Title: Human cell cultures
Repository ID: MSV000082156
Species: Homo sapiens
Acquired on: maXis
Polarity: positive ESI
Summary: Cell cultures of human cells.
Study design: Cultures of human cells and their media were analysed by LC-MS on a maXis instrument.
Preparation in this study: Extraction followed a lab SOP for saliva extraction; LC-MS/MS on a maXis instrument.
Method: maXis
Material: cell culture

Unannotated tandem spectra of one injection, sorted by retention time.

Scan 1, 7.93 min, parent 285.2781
89.0622	127,
103.0732	49,
125.0979	109,
135.0796	85,
153.1461	68,
154.1313	57,
175.8655	68,
195.1751	147,
205.1950	71,
209.1838	62,
210.8814	56,
216.8969	110,
218.9907	60,
220.8635	57,
226.8667	62,
228.8931	68,
233.8988	130,
235.2344	56,
239.8860	56,
243.8858	119,
245.8839	92,
251.9078	51,
261.8953	134,
262.8931	55,
279.9033	130,
281.9411	60,
283.2561	82,
285.2779	999

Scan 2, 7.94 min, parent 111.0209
97.9532	651,
98.0107	839,
99.0416	696,
100.0159	999,
106.0183	919,
106.0715	134

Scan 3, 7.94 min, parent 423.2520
101.0680	252,
126.9667	306,
158.9756	229,
170.1544	262,
195.0640	676,
201.0149	229,
209.0836	373,
238.0413	252,
243.0949	269,
282.2840	289,
296.1140	256,
312.1471	259,
325.1475	225,
335.2088	276,
341.1966	266,
343.1962	262,
359.1939	383,
359.2159	279,
361.2021	239,
377.2208	999,
378.2332	447,
382.2239	377,
384.7267	246,
395.2271	582,
397.2284	417,
397.3147	269,
400.2380	770,
421.2124	461

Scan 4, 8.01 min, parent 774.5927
99.0830	65,
122.0668	90,
149.1024	56,
184.0730	999,
184.1174	76,
185.0782	207,
250.2567	79,
296.7537	58,
299.0639	72,
299.2695	42,
317.9311	70,
348.7223	76,
447.7714	65,
504.3792	46,
506.3667	59,
523.5119	68,
541.9604	64,
618.4116	57,
673.0333	71,
675.6265	84,
689.6254	55,
690.5866	57,
693.9845	64,
719.5491	46,
770.6141	60,
771.6622	94,
772.6149	260,
774.5991	652

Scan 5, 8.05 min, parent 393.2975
149.0245	80,
168.0386	70,
184.0729	106,
213.0461	111,
215.8835	104,
237.2440	77,
253.0890	82,
262.2590	89,
264.2626	63,
307.0143	45,
343.2696	88,
352.3914	47,
393.2989	999

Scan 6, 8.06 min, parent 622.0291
188.9603	16,
190.8997	21,
214.0691	25,
228.9675	17,
241.1064	21,
244.9192	17,
248.9251	30,
252.1234	15,
267.9404	22,
274.9358	23,
283.8324	18,
289.9330	16,
309.9405	15,
331.9575	29,
333.9472	33,
349.9638	16,
351.9528	36,
393.9735	37,
413.9731	21,
416.9614	38,
417.9880	23,
475.9877	16,
477.9872	55,
503.3218	20,
540.0073	102,
558.0173	21,
558.0411	17,
622.0261	999

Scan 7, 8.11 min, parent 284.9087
115.0878	319,
135.1174	319,
176.8614	201,
202.8638	353,
210.8871	227,
216.9128	311,
217.8880	264,
228.8916	575,
230.8629	323,
233.9154	386,
238.8784	222,
238.9993	445,
243.8801	827,
245.8929	231,
246.0157	218,
251.9069	243,
261.8995	999,
263.8832	432,
266.8911	344,
269.0811	147,
269.7018	143,
279.9102	483,
281.8939	294,
283.1238	411

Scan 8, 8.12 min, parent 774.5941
184.0732	999,
185.0791	188,
186.0686	52,
186.0907	65,
263.1665	41,
267.0008	48,
355.9130	47,
369.3539	41,
462.8139	53,
533.4900	52,
567.5214	48,
727.5892	64,
752.7003	47,
771.3889	48,
771.6459	65,
771.6891	45,
772.6144	48,
772.6577	47,
774.5977	430

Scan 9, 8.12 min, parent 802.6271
175.1247	47,
184.0754	999,
351.2446	50,
422.2878	50,
719.9410	47,
796.6017	44,
799.6489	70,
800.5991	147,
800.6701	56

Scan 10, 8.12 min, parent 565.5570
184.0784	110,
221.9303	71,
243.0536	120,
281.2871	145,
282.2754	650,
283.2725	69,
294.1699	35,
299.3055	198,
309.2892	88,
309.3236	296,
310.3191	462,
311.3018	102,
327.3369	82,
329.3486	127,
331.0969	110,
351.8995	131,
403.2795	94,
494.3342	151,
501.3507	129,
508.3414	82,
530.2200	59,
532.1279	51,
548.4725	125,
551.4454	71,
563.5051	67,
565.5593	999

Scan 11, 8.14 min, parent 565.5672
281.2893	528,
282.2781	999,
299.0578	154,
299.2932	92,
310.3069	456,
311.3157	264,
327.3364	129,
385.7336	136,
428.8679	179,
462.7211	107,
517.2098	119,
563.1278	69,
563.5106	105,
563.7338	74,
565.5613	764

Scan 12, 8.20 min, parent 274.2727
135.0077	93,
150.1043	84,
189.1211	125,
193.1252	113,
196.9099	102,
229.1151	64,
230.0684	123,
231.1096	96,
237.0705	81,
237.2193	76,
244.1225	57,
257.1396	149,
257.2621	84,
267.8835	39,
274.2735	999
